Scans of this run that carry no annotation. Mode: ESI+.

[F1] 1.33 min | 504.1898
(165.055, 100)
(203.107, 95)
(161.096, 17)
(204.111, 17)
(221.117, 15)
(149.060, 13)
(166.057, 9)
(309.096, 7)
(175.110, 4)
(207.138, 3)
(383.174, 3)
(133.102, 3)
(188.081, 2)
(222.120, 2)
(502.262, 2)
(501.246, 2)

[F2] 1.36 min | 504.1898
(203.107, 100)
(165.054, 96)
(161.096, 21)
(204.109, 17)
(207.139, 14)
(221.118, 14)
(149.059, 11)
(166.059, 10)
(501.245, 9)
(309.096, 7)
(339.191, 5)
(133.101, 4)
(175.113, 4)
(162.099, 4)
(502.255, 3)
(85.028, 3)
(340.197, 2)
(137.059, 2)
(208.142, 2)
(222.118, 2)
(188.083, 2)
(327.105, 2)

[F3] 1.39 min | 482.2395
(320.186, 100)
(482.238, 32)
(321.189, 24)
(322.196, 4)
(163.039, 4)
(479.209, 2)

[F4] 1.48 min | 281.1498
(147.093, 100)
(281.150, 57)
(177.054, 13)
(145.029, 7)
(148.093, 6)
(131.049, 6)
(190.056, 6)
(137.062, 6)
(147.043, 5)
(189.059, 4)
(149.099, 4)
(132.073, 3)
(177.005, 3)

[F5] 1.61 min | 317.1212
(105.034, 100)
(284.184, 21)
(266.174, 17)
(149.061, 11)
(106.037, 9)
(317.124, 9)
(210.111, 7)
(153.052, 5)
(108.080, 4)
(121.065, 4)
(285.182, 4)
(272.144, 4)
(145.028, 4)
(164.142, 4)
(225.162, 4)
(138.094, 4)

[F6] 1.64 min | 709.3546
(265.154, 100)
(177.055, 52)
(266.158, 18)
(248.128, 7)
(178.058, 6)

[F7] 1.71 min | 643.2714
(265.154, 100)
(177.055, 83)
(266.158, 17)
(178.058, 11)
(248.128, 8)
(145.028, 3)
(268.080, 2)

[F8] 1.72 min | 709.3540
(265.154, 100)
(177.055, 48)
(266.158, 15)
(248.128, 8)
(178.058, 7)

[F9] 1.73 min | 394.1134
(268.081, 100)
(127.038, 57)
(124.038, 57)
(177.054, 29)
(106.030, 13)
(70.065, 13)
(269.087, 13)
(112.079, 12)
(145.026, 11)
(305.095, 9)
(125.043, 9)
(178.055, 6)
(130.088, 5)

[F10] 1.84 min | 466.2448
(466.244, 100)
(304.191, 21)
(177.054, 7)
(288.195, 6)
(286.185, 5)
(305.193, 5)
(274.182, 2)
(287.184, 2)
(286.123, 2)
(307.176, 2)
(317.123, 1)
(145.026, 1)
(306.201, 1)
(171.122, 1)
(259.066, 1)
(265.156, 1)
(219.021, 1)

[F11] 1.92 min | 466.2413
(466.243, 100)
(306.207, 69)
(304.190, 19)
(177.055, 17)
(307.212, 15)
(288.192, 9)
(259.058, 8)
(305.193, 7)
(286.176, 5)
(289.200, 5)
(185.039, 4)
(287.052, 4)
(274.184, 4)
(97.030, 3)
(127.040, 3)
(85.029, 3)
(149.021, 3)
(231.065, 3)
(123.078, 3)
(265.152, 3)
(305.139, 3)

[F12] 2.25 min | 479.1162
(479.115, 100)
(153.055, 50)
(317.086, 8)
(322.202, 6)
(154.057, 5)
(147.043, 5)
(163.038, 4)
(137.059, 4)
(318.169, 3)
(127.042, 3)
(268.078, 3)
(106.029, 2)

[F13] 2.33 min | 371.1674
(177.055, 100)
(371.168, 70)
(193.049, 58)
(145.029, 57)
(207.064, 30)
(175.038, 20)
(178.057, 14)
(147.117, 13)
(203.053, 13)
(149.061, 9)
(147.044, 7)
(117.033, 7)
(201.038, 7)
(194.056, 7)
(105.069, 6)
(145.102, 5)
(146.029, 5)
(217.160, 5)
(175.109, 4)
(215.141, 4)
(127.035, 4)
(208.067, 4)

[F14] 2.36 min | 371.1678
(177.055, 100)
(145.028, 65)
(371.168, 32)
(207.066, 19)
(193.050, 16)
(175.039, 15)
(178.057, 12)
(149.060, 10)
(215.143, 9)
(146.032, 9)
(117.034, 8)
(147.116, 7)
(147.046, 6)
(265.128, 5)
(247.120, 5)
(203.052, 4)
(161.029, 4)
(193.121, 3)
(149.030, 3)
(160.043, 3)
(173.136, 3)
(178.019, 3)

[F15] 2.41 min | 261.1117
(131.050, 100)
(189.055, 79)
(177.056, 37)
(145.029, 20)
(159.044, 15)
(202.087, 9)
(149.060, 9)
(132.050, 9)
(117.036, 8)
(173.084, 7)
(103.052, 6)
(161.057, 6)
(177.008, 6)
(190.058, 6)
(244.102, 4)
(98.974, 4)
(174.096, 4)
(170.995, 4)
(188.046, 3)
(147.084, 3)
(89.040, 3)

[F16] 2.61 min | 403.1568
(403.158, 100)
(177.055, 64)
(145.028, 27)
(305.091, 15)
(149.060, 13)
(163.039, 11)
(193.124, 9)
(237.028, 8)
(178.056, 8)
(137.099, 7)
(223.128, 7)
(158.997, 7)
(205.048, 6)
(95.048, 6)
(123.081, 6)
(239.126, 6)
(221.119, 5)
(177.005, 5)
(149.095, 5)
(271.113, 5)
(401.180, 5)
(117.034, 5)

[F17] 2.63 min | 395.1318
(177.055, 100)
(395.133, 50)
(232.070, 41)
(145.028, 31)
(178.057, 13)
(237.028, 12)
(233.078, 11)
(343.167, 9)
(161.059, 6)
(219.017, 6)
(193.089, 6)
(185.041, 6)
(248.127, 5)
(150.091, 4)
(305.092, 4)
(364.114, 4)
(167.117, 4)
(146.032, 4)
(146.997, 3)
(117.034, 3)
(217.049, 3)
(97.027, 3)

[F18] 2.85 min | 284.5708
(196.168, 100)
(100.076, 49)
(250.179, 46)
(131.048, 42)
(178.159, 39)
(268.190, 36)
(166.158, 34)
(163.039, 30)
(195.162, 26)
(180.139, 15)
(103.055, 13)
(194.156, 12)
(201.008, 10)
(146.997, 10)
(232.169, 10)
(269.200, 9)
(208.170, 9)
(137.020, 9)
(219.017, 9)
(173.062, 9)
(237.007, 9)
(261.004, 8)

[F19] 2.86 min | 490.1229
(163.039, 100)
(193.050, 92)
(194.053, 18)
(326.159, 15)
(164.042, 11)
(296.151, 9)
(179.034, 6)
(488.215, 6)
(178.026, 5)
(129.055, 5)
(331.100, 4)
(237.027, 4)
(308.149, 3)
(85.029, 3)
(229.088, 3)
(327.166, 3)
(219.016, 3)
(252.124, 2)
(127.040, 2)
(487.272, 2)

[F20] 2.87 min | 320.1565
(177.055, 100)
(145.028, 53)
(316.226, 50)
(247.158, 29)
(314.211, 20)
(130.050, 20)
(84.046, 20)
(232.132, 19)
(317.230, 15)
(274.181, 14)
(117.032, 13)
(149.060, 12)
(315.217, 9)
(178.058, 9)
(248.161, 8)
(160.008, 8)
(300.194, 8)
(195.116, 6)
(186.128, 6)
(235.154, 5)
(301.201, 5)
(234.148, 5)

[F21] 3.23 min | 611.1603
(206.081, 100)
(286.201, 79)
(473.108, 43)
(395.075, 38)
(341.065, 34)
(371.077, 32)
(252.086, 31)
(455.098, 29)
(197.116, 25)
(127.039, 25)
(425.090, 18)
(353.063, 18)
(311.054, 16)
(491.116, 16)
(228.084, 15)
(443.097, 15)
(360.181, 15)
(407.076, 15)
(120.080, 14)
(437.084, 13)
(163.039, 13)
(207.085, 13)

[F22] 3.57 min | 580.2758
(536.286, 100)
(580.275, 91)
(449.108, 44)
(332.222, 42)
(329.066, 36)
(537.289, 35)
(431.097, 22)
(413.088, 15)
(333.225, 10)
(494.276, 9)
(450.111, 9)
(538.294, 8)
(247.156, 6)
(330.069, 6)
(316.227, 6)
(353.067, 5)
(432.102, 5)
(299.055, 5)
(359.076, 4)
(383.075, 4)
(395.075, 4)
(314.212, 3)

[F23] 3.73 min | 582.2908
(538.302, 100)
(582.291, 75)
(539.305, 38)
(334.239, 35)
(313.070, 12)
(335.242, 8)
(283.060, 8)
(496.290, 6)
(580.288, 6)
(540.306, 6)
(337.070, 5)
(397.090, 5)
(314.214, 5)
(128.070, 3)
(415.101, 3)
(379.079, 3)
(332.222, 3)
(367.080, 3)
(316.225, 3)
(314.078, 3)
(276.125, 3)
(536.287, 3)

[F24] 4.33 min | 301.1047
(301.106, 100)
(271.048, 12)
(166.159, 11)
(289.059, 11)
(167.163, 11)
(189.055, 10)
(243.052, 8)
(299.206, 3)
(243.097, 3)
(215.057, 3)
(190.061, 3)
(175.039, 3)
(244.101, 2)
(290.058, 2)
(288.050, 2)
(119.084, 2)
(131.052, 2)
(283.087, 2)
(216.062, 2)
(246.042, 2)

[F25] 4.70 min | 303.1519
(303.152, 100)
(294.147, 43)
(265.109, 31)
(256.102, 18)
(288.147, 15)
(250.103, 9)
(189.056, 5)
(289.154, 4)
(218.098, 4)
(279.140, 3)
(285.142, 3)
(240.115, 3)
(206.086, 3)
(280.147, 3)
(212.098, 3)
(191.076, 3)
(186.082, 3)
(197.078, 3)
(235.102, 3)
(192.085, 2)
(219.090, 2)
(200.081, 2)

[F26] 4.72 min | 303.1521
(303.152, 100)
(294.147, 43)
(265.108, 32)
(288.147, 17)
(256.102, 15)
(250.102, 10)
(289.153, 5)
(189.058, 4)
(191.077, 4)
(198.065, 4)
(200.085, 4)
(280.146, 3)
(186.084, 3)
(240.125, 3)
(194.119, 3)
(285.141, 3)
(279.139, 3)
(221.104, 3)
(192.083, 3)
(204.103, 3)
(274.149, 3)
(218.101, 2)

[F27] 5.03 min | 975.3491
(247.096, 100)
(261.111, 22)
(248.100, 14)
(127.039, 13)
(271.081, 12)
(145.049, 9)
(405.119, 9)
(289.092, 8)
(415.124, 7)
(433.132, 6)
(243.101, 5)
(397.112, 5)
(253.070, 5)
(451.144, 5)
(229.086, 4)
(187.060, 4)
(189.055, 4)
(262.115, 3)
(205.071, 3)
(163.061, 3)
(109.028, 3)
(249.104, 3)

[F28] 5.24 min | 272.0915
(272.092, 100)
(257.068, 46)
(229.072, 35)
(270.220, 7)
(214.050, 7)
(230.076, 5)
(258.074, 5)
(161.062, 4)
(228.064, 4)
(188.144, 3)
(203.166, 3)
(219.067, 2)
(200.070, 2)
(189.056, 2)
(240.179, 2)
(243.065, 2)
(212.069, 2)
(131.049, 2)
(242.043, 2)
(257.215, 1)
(227.053, 1)
(211.063, 1)

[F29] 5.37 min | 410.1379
(280.086, 100)
(289.090, 71)
(263.075, 24)
(254.071, 16)
(281.088, 7)
(255.060, 7)
(177.049, 7)
(237.060, 6)
(189.054, 6)
(335.080, 6)
(290.093, 6)
(246.054, 3)
(268.067, 3)
(260.054, 3)
(317.069, 3)
(265.064, 2)
(228.055, 2)
(172.052, 2)
(269.072, 2)
(282.083, 2)
(264.077, 2)

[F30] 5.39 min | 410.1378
(280.086, 100)
(289.091, 74)
(263.075, 32)
(254.070, 17)
(255.061, 9)
(177.049, 9)
(237.059, 9)
(189.055, 8)
(281.090, 8)
(335.080, 7)
(290.093, 5)
(246.055, 5)
(268.068, 4)
(269.072, 3)
(228.055, 3)
(317.070, 3)
(282.081, 3)
(172.052, 3)
(262.069, 3)
(260.056, 3)
(186.055, 2)
(265.064, 2)

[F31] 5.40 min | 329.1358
(329.136, 100)
(317.089, 93)
(257.081, 65)
(187.039, 53)
(299.079, 45)
(271.085, 32)
(229.087, 23)
(302.063, 15)
(283.096, 12)
(284.056, 12)
(318.092, 12)
(163.039, 11)
(215.070, 10)
(316.082, 9)
(159.044, 9)
(275.091, 8)
(274.068, 8)
(284.238, 8)
(256.063, 7)
(161.022, 7)
(258.084, 6)
(189.052, 6)

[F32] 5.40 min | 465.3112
(465.311, 100)
(177.055, 37)
(272.237, 10)
(289.265, 9)
(463.296, 7)
(145.028, 6)
(248.128, 6)
(218.191, 6)
(178.058, 4)
(396.240, 3)
(203.178, 3)
(228.087, 2)
(273.242, 2)
(315.242, 2)
(290.269, 2)
(272.054, 1)
(189.054, 1)
(243.100, 1)
(147.117, 1)
(162.129, 1)
(249.132, 1)
(381.215, 1)

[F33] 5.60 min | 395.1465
(395.146, 100)
(194.127, 58)
(225.015, 38)
(126.065, 23)
(224.007, 20)
(203.035, 19)
(249.023, 14)
(215.066, 11)
(195.133, 10)
(277.001, 10)
(193.118, 9)
(204.036, 9)
(295.014, 8)
(125.058, 7)
(245.105, 7)
(135.080, 7)
(205.040, 7)
(243.022, 6)
(240.016, 6)
(242.020, 6)
(226.018, 5)
(190.039, 4)

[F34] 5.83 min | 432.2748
(228.087, 100)
(403.102, 67)
(154.050, 55)
(210.076, 17)
(229.090, 14)
(404.105, 13)
(418.125, 9)
(180.064, 6)
(155.053, 5)
(138.054, 5)
(138.092, 5)
(164.071, 4)
(385.093, 3)
(192.065, 3)
(211.079, 2)

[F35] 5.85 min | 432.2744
(228.086, 100)
(154.050, 68)
(403.102, 49)
(210.075, 19)
(229.089, 15)
(404.104, 9)
(180.066, 9)
(401.086, 6)
(138.056, 5)
(418.128, 4)
(388.080, 4)
(155.055, 4)
(138.089, 4)
(164.071, 4)
(189.056, 3)
(126.054, 3)
(182.078, 3)
(119.088, 2)
(385.081, 2)
(189.164, 2)
(419.128, 2)

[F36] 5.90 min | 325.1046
(203.107, 100)
(265.084, 29)
(189.054, 24)
(161.059, 20)
(204.109, 17)
(243.102, 15)
(203.074, 8)
(173.063, 8)
(325.103, 8)
(171.080, 7)
(175.038, 7)
(201.057, 6)
(190.058, 6)
(234.088, 6)
(131.046, 4)
(143.086, 4)
(187.039, 4)

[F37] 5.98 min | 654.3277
(337.153, 100)
(337.656, 40)
(654.327, 28)
(338.155, 12)
(494.276, 11)
(607.359, 10)
(375.203, 9)
(635.355, 8)
(522.271, 8)
(120.081, 8)
(409.187, 7)
(262.118, 7)
(347.208, 7)
(273.159, 5)
(318.181, 5)
(205.097, 5)
(488.287, 4)
(477.250, 4)
(608.364, 4)
(460.292, 4)
(386.244, 3)
(495.280, 3)

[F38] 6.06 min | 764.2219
(395.110, 100)
(578.161, 16)
(396.113, 16)
(380.086, 13)
(578.663, 12)
(365.063, 9)
(386.084, 9)
(563.138, 7)
(579.164, 5)
(394.097, 5)
(401.107, 4)
(563.640, 4)
(570.649, 3)
(379.074, 2)
(377.079, 2)

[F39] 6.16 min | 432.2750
(228.087, 100)
(432.275, 91)
(154.050, 59)
(210.076, 19)
(229.090, 12)
(180.065, 6)
(155.053, 5)
(138.091, 4)
(164.070, 4)
(372.253, 3)
(138.054, 3)
(403.102, 3)
(192.065, 2)

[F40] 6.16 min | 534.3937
(316.227, 100)
(534.395, 56)
(317.229, 27)
(163.040, 8)
(283.095, 5)
(189.054, 4)
(314.213, 4)
(261.115, 3)
(318.235, 3)
(247.155, 2)
(203.031, 2)

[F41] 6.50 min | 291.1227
(189.055, 100)
(219.066, 48)
(131.047, 28)
(161.059, 26)
(190.060, 12)
(241.037, 8)
(107.087, 7)
(178.061, 7)
(162.064, 5)
(191.074, 5)
(220.068, 5)
(160.047, 4)
(203.109, 4)
(207.064, 4)
(245.113, 4)
(250.043, 4)
(282.101, 4)
(105.071, 3)

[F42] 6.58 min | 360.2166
(329.065, 100)
(311.054, 29)
(330.069, 18)
(344.089, 12)
(326.078, 6)
(298.085, 5)
(312.059, 5)
(197.007, 5)
(301.073, 4)
(297.076, 3)
(345.091, 3)
(331.072, 3)
(203.035, 3)
(215.019, 2)
(314.043, 2)
(227.054, 2)

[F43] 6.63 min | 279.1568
(189.055, 100)
(131.049, 45)
(190.058, 16)
(243.101, 11)
(159.045, 6)
(161.057, 5)
(201.054, 4)
(133.065, 4)
(261.113, 4)
(205.051, 3)
(191.067, 3)
(219.175, 3)
(132.052, 3)
(147.080, 2)
(107.084, 2)
(187.038, 2)
(203.072, 2)
(137.092, 2)
(262.121, 2)
(265.072, 2)
(103.054, 2)
(244.110, 2)

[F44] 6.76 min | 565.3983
(356.237, 100)
(356.739, 54)
(365.241, 25)
(357.240, 15)
(365.743, 13)
(456.315, 9)
(321.701, 7)
(314.190, 7)
(456.817, 7)
(189.055, 6)
(261.112, 5)
(366.245, 4)
(265.164, 4)
(322.204, 4)
(243.102, 3)
(347.233, 3)
(357.741, 3)
(314.693, 3)
(358.235, 3)

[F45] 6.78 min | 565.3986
(356.237, 100)
(356.738, 55)
(365.241, 25)
(189.055, 19)
(261.112, 16)
(357.240, 15)
(365.743, 15)
(243.101, 10)
(314.189, 9)
(321.702, 8)
(456.313, 7)
(456.818, 5)
(265.164, 5)
(322.202, 5)
(366.243, 4)
(347.234, 4)
(339.149, 3)
(314.691, 3)
(315.196, 3)
(256.158, 3)
(262.118, 2)
(357.740, 2)

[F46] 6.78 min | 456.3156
(241.157, 100)
(356.238, 66)
(356.739, 55)
(314.191, 27)
(259.166, 26)
(453.224, 24)
(314.692, 22)
(365.241, 21)
(454.230, 15)
(321.703, 14)
(242.161, 14)
(365.744, 12)
(357.240, 12)
(265.162, 10)
(219.172, 9)
(256.158, 7)
(443.246, 6)
(315.195, 5)
(323.194, 5)
(322.202, 5)
(260.168, 4)
(237.133, 4)

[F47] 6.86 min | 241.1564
(131.049, 100)
(189.055, 60)
(159.046, 25)
(145.064, 17)
(173.060, 17)
(201.054, 15)
(213.054, 14)
(117.069, 12)
(143.049, 12)
(175.039, 12)
(161.059, 10)
(155.087, 9)
(128.062, 9)
(187.039, 9)
(155.057, 9)
(203.072, 9)
(103.054, 8)
(199.038, 8)
(115.054, 7)
(129.072, 6)
(147.042, 6)
(185.057, 5)

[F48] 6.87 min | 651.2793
(189.055, 100)
(243.101, 72)
(261.112, 40)
(203.034, 14)
(244.105, 12)
(190.059, 12)
(153.128, 9)
(453.226, 8)
(262.116, 8)
(279.122, 4)
(135.118, 3)
(377.133, 3)
(395.221, 3)
(201.054, 3)
(283.094, 3)
(294.204, 2)
(131.049, 2)
(187.042, 2)
(445.125, 2)

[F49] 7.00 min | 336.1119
(177.049, 100)
(215.033, 74)
(260.051, 74)
(317.069, 69)
(243.042, 69)
(269.056, 59)
(189.055, 55)
(203.034, 35)
(186.054, 33)
(295.012, 30)
(131.050, 23)
(234.037, 19)
(168.045, 18)
(299.061, 18)
(318.074, 17)
(277.000, 17)
(159.041, 17)
(135.116, 16)
(93.069, 15)
(151.033, 14)
(107.084, 14)
(147.035, 14)

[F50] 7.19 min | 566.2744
(189.055, 100)
(261.112, 66)
(243.102, 39)
(190.058, 12)
(262.115, 11)
(244.105, 8)
(279.123, 4)
(187.039, 3)
(201.056, 2)
(203.070, 2)
(177.054, 2)

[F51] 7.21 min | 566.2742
(189.054, 100)
(261.112, 62)
(243.102, 42)
(190.058, 13)
(262.115, 11)
(244.104, 9)
(279.121, 3)
(203.071, 2)
(177.055, 2)
(131.048, 2)

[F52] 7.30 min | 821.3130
(821.314, 100)
(561.209, 30)
(562.213, 11)
(261.112, 9)
(301.105, 7)
(283.095, 6)
(262.117, 6)
(189.054, 6)
(243.100, 5)
(244.105, 3)
(543.200, 2)
(563.219, 2)
(284.098, 1)
(190.059, 1)
(263.121, 1)
(522.217, 1)
(279.125, 1)
(289.089, 1)

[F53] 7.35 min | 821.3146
(821.315, 100)
(561.210, 29)
(562.213, 9)
(283.094, 8)
(261.112, 7)
(543.200, 6)
(301.105, 4)
(262.116, 4)
(189.054, 4)
(243.102, 3)
(544.203, 2)
(563.215, 2)
(244.106, 2)
(284.097, 1)
(190.058, 1)
(263.117, 1)
(819.296, 1)

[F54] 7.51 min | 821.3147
(821.314, 100)
(561.209, 25)
(261.112, 11)
(283.094, 9)
(562.213, 7)
(262.115, 6)
(301.105, 6)
(543.198, 6)
(189.055, 4)
(243.101, 4)
(244.105, 2)
(544.203, 2)
(263.118, 2)
(563.215, 2)
(190.058, 2)
(284.098, 2)
(302.108, 1)
(279.121, 1)
(525.189, 1)

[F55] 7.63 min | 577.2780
(163.039, 100)
(189.055, 49)
(243.102, 30)
(261.111, 19)
(164.042, 11)
(190.058, 7)
(175.039, 5)
(244.104, 5)
(201.055, 5)
(423.144, 5)
(119.049, 5)
(187.038, 4)
(262.116, 3)
(135.114, 3)
(215.070, 2)
(297.148, 2)

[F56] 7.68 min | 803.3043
(803.303, 100)
(543.199, 21)
(243.102, 14)
(244.104, 9)
(261.112, 9)
(189.054, 6)
(544.202, 6)
(262.115, 5)
(283.094, 5)
(190.057, 2)
(355.151, 2)
(242.054, 2)
(263.118, 2)
(245.108, 1)
(545.206, 1)
(284.097, 1)
(267.099, 1)
(187.039, 1)
(212.045, 1)
(201.057, 1)

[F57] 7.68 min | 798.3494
(243.101, 100)
(261.112, 72)
(189.054, 27)
(244.106, 17)
(262.116, 12)
(543.199, 11)
(279.122, 5)
(283.095, 4)
(190.058, 3)
(187.039, 3)
(201.054, 3)

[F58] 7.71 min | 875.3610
(875.362, 100)
(261.112, 12)
(241.047, 7)
(714.336, 5)
(262.115, 5)
(713.328, 4)
(561.211, 4)
(189.054, 4)
(243.100, 4)
(267.100, 4)
(212.046, 3)
(153.126, 3)
(371.148, 3)
(559.192, 3)
(244.105, 2)
(715.337, 2)
(219.065, 1)
(284.101, 1)
(562.216, 1)
(263.116, 1)
(283.096, 1)
(154.132, 1)

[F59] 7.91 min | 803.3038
(803.304, 100)
(543.199, 56)
(544.203, 17)
(283.093, 15)
(243.102, 7)
(244.106, 5)
(261.112, 4)
(545.205, 4)
(189.055, 3)
(262.115, 2)
(284.097, 2)

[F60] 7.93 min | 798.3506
(243.102, 100)
(261.112, 65)
(543.199, 39)
(189.055, 29)
(244.105, 17)
(262.115, 11)
(283.094, 9)
(544.202, 6)
(503.205, 4)
(521.220, 4)
(279.123, 4)
(190.058, 4)
(201.056, 2)
(187.040, 2)

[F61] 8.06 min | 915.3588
(915.357, 100)
(744.218, 41)
(543.200, 26)
(283.094, 23)
(745.224, 22)
(714.338, 20)
(261.112, 16)
(472.150, 15)
(544.205, 10)
(262.116, 9)
(715.339, 8)
(501.152, 8)
(746.226, 7)
(559.193, 7)
(243.102, 7)
(189.055, 6)
(473.151, 5)
(527.204, 4)
(284.097, 4)
(484.113, 4)
(241.047, 4)
(355.153, 3)

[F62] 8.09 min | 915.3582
(915.356, 100)
(543.198, 15)
(283.094, 12)
(714.336, 11)
(454.232, 9)
(261.112, 8)
(453.224, 8)
(203.034, 8)
(655.254, 7)
(715.340, 6)
(153.128, 5)
(544.201, 5)
(472.151, 4)
(262.115, 4)
(242.054, 4)
(243.101, 4)
(485.119, 4)
(744.217, 4)
(204.037, 3)
(484.114, 3)
(189.055, 3)
(656.257, 2)

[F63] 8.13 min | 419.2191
(419.221, 100)
(283.094, 34)
(189.053, 30)
(261.111, 17)
(243.101, 13)
(284.097, 8)
(190.060, 5)
(131.086, 5)
(155.011, 4)
(145.100, 4)
(133.100, 4)
(187.044, 4)
(119.084, 4)
(95.085, 3)

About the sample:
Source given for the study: food metagenome
Instrument: maXis
This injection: material: Orange_peel; method: C18 reverse phase UHPLC, ESI positive, Bruker maXis impact HD; setting: solid material, frozen; food category: food_source_plant; extract: ethanol-water (19:1)
Project: GFOP - Food - Beverage - Data set 1
Tags: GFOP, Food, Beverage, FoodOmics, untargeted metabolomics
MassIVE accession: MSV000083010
